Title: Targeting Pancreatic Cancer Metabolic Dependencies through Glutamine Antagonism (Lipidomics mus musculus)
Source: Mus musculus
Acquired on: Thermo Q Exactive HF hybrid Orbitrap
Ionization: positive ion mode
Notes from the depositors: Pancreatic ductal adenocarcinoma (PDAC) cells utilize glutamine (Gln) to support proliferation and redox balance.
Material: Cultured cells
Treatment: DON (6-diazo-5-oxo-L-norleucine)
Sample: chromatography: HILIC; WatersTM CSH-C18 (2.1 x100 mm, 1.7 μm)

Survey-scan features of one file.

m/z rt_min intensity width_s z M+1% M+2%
534.965 19.39 1.4e4 5 - - -
466.887 19.39 1.4e4 11 - - -
382.845 19.39 1.3e4 9 - - -
466.866 19.39 1.3e4 11 - - -
520.986 19.39 1.3e4 8 - - -
398.825 19.39 1.3e4 12 - - -
405.066 19.39 1.3e4 5 - - -
372.991 19.39 1.2e4 11 - - -
495.778 19.39 1.2e4 9 - - -
419.853 19.41 1.6e5 12 - - -
401.866 19.41 6.6e4 12 - - -
421.853 19.41 6.0e4 12 - - -
420.897 19.41 4.1e4 12 - - -
446.863 19.41 4.0e4 12 - - -
417.857 19.41 2.8e4 12 - - -
404.840 19.41 2.2e4 13 - - -
361.938 19.41 2.2e4 11 - - -
397.816 19.41 2.0e4 12 - - -
470.813 19.41 2.0e4 12 - - -
425.848 19.41 1.9e4 12 - - -
405.848 19.41 1.8e4 13 - - -
460.878 19.41 1.8e4 12 - - -
363.954 19.41 1.8e4 11 - - -
375.954 19.41 1.5e4 7 - - -
412.841 19.41 1.4e4 12 - - -
608.802 19.41 1.3e4 12 - - -
536.781 19.41 1.2e4 9 - - -
568.770 19.41 1.2e4 11 - - -
498.844 19.41 1.2e4 15 - - -
407.009 19.44 1.5e5 17 - - -
388.986 19.44 8.0e4 13 1 14 -
389.022 19.44 6.0e4 16 1 12 -
464.908 19.44 4.6e4 17 - - -
393.030 19.44 4.0e4 19 - - -
460.912 19.44 3.9e4 15 - - -
406.973 19.44 2.6e4 16 - - -
461.910 19.44 2.2e4 19 - - -
405.014 19.44 2.0e4 17 - - -
466.903 19.44 1.8e4 13 - - -
593.851 19.44 1.5e4 12 - - -
418.856 19.44 1.4e4 12 - - -
365.970 19.44 1.4e4 12 - - -
461.874 19.44 1.4e4 13 - - -
505.891 19.44 1.2e4 23 - - -
407.045 19.46 8.7e4 20 1 14 -
462.944 19.46 3.4e4 7 - - -
448.928 19.46 3.2e4 19 - - -
447.895 19.46 2.7e4 17 - - -
352.194 19.46 1.2e4 5 - - -
436.343 19.48 5.6e4 24 - - -
464.374 19.48 4.3e4 15 1 29 -
513.843 19.64 3.2e4 13 - - -
509.848 19.66 1.2e5 15 1 15 -
361.270 19.66 9.0e4 5 1 14 -
375.286 19.66 8.6e4 5 - - -
373.270 19.66 8.4e4 5 1 16 -
359.254 19.66 8.0e4 5 - - -
364.269 19.66 7.6e4 5 - - -
362.254 19.66 7.3e4 5 - - -
358.259 19.66 7.3e4 5 - - -
351.286 19.66 7.3e4 7 - - -
378.285 19.66 7.0e4 5 - - -
387.286 19.66 6.6e4 5 - - -
360.275 19.66 6.4e4 5 - - -
352.270 19.66 6.3e4 5 - - -
363.285 19.66 6.2e4 5 - - -
355.259 19.66 6.2e4 5 1 20 -
366.285 19.66 6.2e4 5 - - -
376.270 19.66 6.0e4 5 - - -
357.275 19.66 5.9e4 5 1 21 -
357.239 19.66 5.7e4 5 - - -
371.254 19.66 5.6e4 5 - - -
385.270 19.66 5.5e4 5 - - -
377.265 19.66 5.3e4 5 - - -
379.280 19.66 5.1e4 7 - - -
374.254 19.66 5.1e4 5 - - -
372.275 19.66 5.1e4 5 - - -
389.265 19.66 5.1e4 5 - - -
388.270 19.66 5.0e4 5 - - -
360.238 19.66 5.0e4 5 - - -
362.290 19.66 4.9e4 5 - - -
363.249 19.66 4.8e4 5 - - -
401.301 19.66 4.8e4 5 - - -
390.285 19.66 4.7e4 5 - - -
399.286 19.66 4.7e4 7 1 25 -
403.281 19.66 4.7e4 5 - - -
359.291 19.66 4.6e4 5 - - -
405.296 19.66 4.6e4 5 - - -
377.301 19.66 4.6e4 5 - - -
365.265 19.66 4.4e4 4 - - -
358.223 19.66 4.2e4 5 - - -
358.270 19.66 4.2e4 5 - - -
361.233 19.66 4.2e4 5 - - -
408.296 19.66 4.2e4 5 - - -
380.301 19.66 4.1e4 5 - - -
389.301 19.66 4.1e4 5 - - -
448.291 19.66 4.1e4 13 - - -
417.296 19.66 4.0e4 5 - - -
370.259 19.66 4.0e4 5 - - -
393.296 19.66 4.0e4 5 - - -
404.301 19.66 4.0e4 5 - - -
388.281 19.66 4.0e4 5 - - -
369.275 19.66 4.0e4 5 - - -
386.254 19.66 4.0e4 7 - - -
372.238 19.66 4.0e4 5 - - -
401.265 19.66 3.9e4 5 - - -
380.264 19.66 3.9e4 5 - - -
392.301 19.66 3.9e4 5 - - -
415.281 19.66 3.9e4 5 - - -
374.290 19.66 3.9e4 5 - - -
367.280 19.66 3.8e4 4 - - -
371.291 19.66 3.8e4 7 - - -
350.254 19.66 3.7e4 5 - - -
382.280 19.66 3.7e4 4 - - -
386.265 19.66 3.6e4 5 - - -
375.249 19.66 3.6e4 5 - - -
402.285 19.66 3.6e4 5 - - -
378.249 19.66 3.6e4 5 - - -
356.254 19.66 3.6e4 7 - - -
418.280 19.66 3.5e4 7 - - -
354.249 19.66 3.5e4 5 - - -
374.265 19.66 3.5e4 5 - - -
403.317 19.66 3.5e4 5 - - -
394.280 19.66 3.4e4 5 - - -
402.297 19.66 3.4e4 5 - - -
434.312 19.66 3.4e4 5 - - -
353.244 19.66 3.4e4 7 - - -
397.270 19.66 3.4e4 5 - - -
392.264 19.66 3.3e4 5 - - -
391.317 19.66 3.3e4 5 - - -
370.270 19.66 3.3e4 7 - - -
362.265 19.66 3.3e4 5 - - -
400.270 19.66 3.3e4 5 - - -
372.286 19.66 3.2e4 7 - - -
407.312 19.66 3.2e4 5 - - -
400.281 19.66 3.1e4 7 - - -
376.281 19.66 3.1e4 5 - - -
433.291 19.66 3.1e4 4 - - -
386.301 19.66 3.1e4 5 - - -
383.254 19.66 3.1e4 7 - - -
416.301 19.66 3.1e4 5 - - -
360.250 19.66 3.1e4 5 - - -
353.265 19.66 3.1e4 5 - - -
429.296 19.66 3.0e4 5 - - -
495.832 19.66 3.0e4 11 - - -
420.296 19.66 3.0e4 5 - - -
404.265 19.66 3.0e4 5 - - -
421.291 19.66 3.0e4 5 - - -
387.249 19.66 3.0e4 5 - - -
365.301 19.66 3.0e4 7 - - -
383.291 19.66 3.0e4 7 - - -
413.301 19.66 2.9e4 5 - - -
366.249 19.66 2.9e4 4 - - -
373.234 19.66 2.9e4 5 - - -
396.296 19.66 2.8e4 4 - - -
447.307 19.66 2.8e4 5 - - -
350.290 19.66 2.8e4 4 - - -
364.233 19.66 2.8e4 4 - - -
351.249 19.66 2.8e4 7 - - -
445.328 19.66 2.8e4 5 - - -
431.312 19.66 2.8e4 5 - - -
404.312 19.66 2.8e4 5 - - -
384.275 19.66 2.8e4 5 - - -
382.270 19.66 2.8e4 7 - - -
390.249 19.66 2.7e4 5 - - -
407.275 19.66 2.7e4 4 - - -
461.322 19.66 2.7e4 4 - - -
369.239 19.66 2.7e4 7 - - -
418.317 19.66 2.7e4 4 - - -
390.296 19.66 2.7e4 5 - - -
368.264 19.66 2.7e4 5 - - -
384.286 19.66 2.7e4 7 - - -
376.306 19.66 2.6e4 5 - - -
373.306 19.66 2.6e4 5 - - -
360.286 19.66 2.6e4 7 - - -
381.296 19.66 2.6e4 7 - - -
432.296 19.66 2.6e4 4 - - -
388.306 19.66 2.6e4 5 - - -
422.312 19.66 2.6e4 4 - - -
395.312 19.66 2.6e4 4 - - -
457.327 19.66 2.6e4 7 - - -
415.317 19.66 2.6e4 7 - - -
386.290 19.66 2.5e4 5 - - -
376.233 19.66 2.5e4 5 - - -
416.312 19.66 2.5e4 5 - - -
355.223 19.66 2.4e4 7 - - -
416.265 19.66 2.4e4 5 - - -
414.285 19.66 2.4e4 5 - - -
436.291 19.66 2.4e4 5 - - -
394.317 19.66 2.4e4 8 - - -
367.259 19.66 2.4e4 7 - - -
413.265 19.66 2.4e4 7 - - -
382.259 19.66 2.4e4 7 - - -
446.312 19.66 2.4e4 4 - - -
432.307 19.66 2.4e4 5 - - -
449.323 19.66 2.4e4 5 - - -
388.233 19.66 2.4e4 5 - - -
368.255 19.66 2.3e4 7 - - -
393.260 19.66 2.3e4 5 - - -
443.312 19.66 2.3e4 5 1 41 -
368.243 19.66 2.3e4 5 - - -
410.311 19.66 2.3e4 4 - - -
352.233 19.66 2.3e4 4 - - -
435.307 19.66 2.3e4 5 - - -
406.317 19.66 2.3e4 5 - - -
354.239 19.66 2.3e4 7 - - -
427.317 19.66 2.3e4 5 - - -
414.297 19.66 2.3e4 7 - - -
354.265 19.66 2.3e4 9 - - -
385.306 19.66 2.3e4 5 - - -
352.260 19.66 2.2e4 7 - - -
405.260 19.66 2.2e4 4 - - -
416.276 19.66 2.2e4 4 - - -
417.333 19.66 2.1e4 5 - - -
427.281 19.66 2.1e4 5 - - -
358.234 19.66 2.1e4 7 - - -
430.328 19.66 2.1e4 5 - - -
359.218 19.66 2.1e4 5 - - -
398.254 19.66 2.1e4 5 - - -
361.306 19.66 2.1e4 4 - - -
354.228 19.66 2.1e4 7 - - -
356.280 19.66 2.1e4 7 - - -
426.297 19.66 2.1e4 7 - - -
362.301 19.66 2.1e4 5 - - -
411.286 19.66 2.0e4 8 - - -
424.291 19.66 2.0e4 4 - - -
370.223 19.66 2.0e4 5 - - -
446.323 19.66 2.0e4 5 - - -
402.249 19.66 2.0e4 4 - - -
450.306 19.66 2.0e4 7 - - -
399.249 19.66 2.0e4 7 - - -
374.301 19.66 2.0e4 8 - - -
385.233 19.66 1.9e4 8 - - -
381.275 19.66 1.9e4 7 - - -
464.322 19.66 1.9e4 5 - - -
398.265 19.66 1.9e4 8 - - -
372.250 19.66 1.9e4 7 - - -
460.328 19.66 1.9e4 7 - - -
370.234 19.66 1.8e4 5 - - -
410.302 19.66 1.8e4 8 - - -
462.307 19.66 1.8e4 4 - - -
364.306 19.66 1.8e4 4 - - -
400.306 19.66 1.8e4 7 - - -
395.275 19.66 1.7e4 4 - - -
441.297 19.66 1.7e4 7 - - -
458.323 19.66 1.7e4 5 - - -
358.295 19.66 1.7e4 7 - - -
418.292 19.66 1.7e4 8 - - -
406.291 19.66 1.7e4 5 - - -
429.333 19.66 1.7e4 5 - - -
430.292 19.66 1.7e4 7 - - -
384.250 19.66 1.7e4 8 - - -
400.317 19.66 1.6e4 7 - - -
434.276 19.66 1.6e4 5 - - -
398.290 19.66 1.6e4 7 - - -
444.307 19.66 1.6e4 7 - - -
351.228 19.66 1.6e4 11 - - -
454.328 19.66 1.6e4 7 - - -
428.312 19.66 1.6e4 7 - - -
384.238 19.66 1.6e4 5 - - -
435.343 19.66 1.5e4 4 - - -
388.317 19.66 1.5e4 7 - - -
444.343 19.66 1.5e4 5 - - -
442.328 19.66 1.5e4 7 - - -
368.291 19.66 1.5e4 7 - - -
418.328 19.66 1.4e4 5 - - -
356.218 19.66 1.4e4 8 - - -
370.307 19.66 1.4e4 7 - - -
392.312 19.66 1.4e4 4 - - -
472.339 19.66 1.4e4 5 - - -
455.312 19.66 1.4e4 7 - - -
397.306 19.66 1.3e4 9 - - -
353.280 19.66 1.3e4 11 - - -
412.317 19.66 1.3e4 7 - - -
395.254 19.66 1.3e4 7 - - -
440.312 19.66 1.2e4 8 - - -
480.354 19.66 1.2e4 4 - - -
379.317 19.66 1.2e4 4 - - -
399.322 19.66 1.2e4 7 - - -
356.243 19.68 7.9e4 13 1 17 -
352.248 19.68 2.3e4 17 - - -
398.302 19.68 2.2e4 7 - - -
396.286 19.68 1.8e4 8 - - -
365.244 19.68 1.5e4 9 - - -
696.666 19.70 3.2e4 11 1 55 -
724.698 19.70 2.6e4 9 1 62 -
550.875 19.70 2.5e4 13 - - -
509.884 19.70 2.5e4 18 - - -
890.855 19.73 1.2e5 11 1 63 -
864.839 19.73 1.1e5 9 1 63 18
1202.836 19.73 1.1e5 9 2 163 -
369.352 19.73 8.6e4 12 1 30 -
918.886 19.73 5.5e4 9 1 62 21
1202.336 19.73 4.0e4 11 - - -
916.870 19.73 3.3e4 11 1 80 -
591.572 19.73 2.0e4 12 - - -
944.901 19.73 1.5e4 12 1 69 -
1165.826 19.73 1.4e4 7 2 184 -
698.683 19.73 1.3e4 12 - - -
974.948 19.73 1.2e4 8 1 68 -
488.504 19.73 1.2e4 17 - - -
527.859 19.75 1.3e5 13 1 14 -
523.900 19.75 8.5e4 16 - - -
564.890 19.75 7.9e4 13 1 17 -
569.906 19.75 6.1e4 15 1 19 -
569.880 19.75 3.6e4 16 - - -
905.865 19.75 2.7e4 13 1 56 -
525.864 19.75 2.7e4 17 - - -
507.853 19.75 2.5e4 15 - - -
583.921 19.77 1.6e5 14 1 20 -
931.881 19.77 2.9e4 13 - - -
605.903 19.77 2.4e4 12 - - -
521.905 19.77 1.8e4 16 - - -
666.604 19.77 1.6e4 13 - - -
720.082 19.77 1.3e4 10 - - -
559.884 19.79 1.8e4 14 - - -
794.131 19.79 1.8e4 13 1 38 -
794.156 19.79 1.8e4 16 - - -
523.936 19.79 1.8e4 16 - - -
605.867 19.79 1.5e4 8 - - -
582.901 19.79 1.4e4 9 - - -
450.834 19.79 1.3e4 13 - - -
595.958 19.79 1.2e4 9 - - -
583.896 19.81 9.6e4 12 - - -
780.140 19.81 1.7e4 14 1 45 -
581.901 19.81 1.6e4 8 - - -
822.187 19.81 1.4e4 10 - - -
762.129 19.83 2.2e4 13 1 31 -
595.916 19.83 1.9e4 9 - - -
619.919 19.83 1.2e4 12 - - -
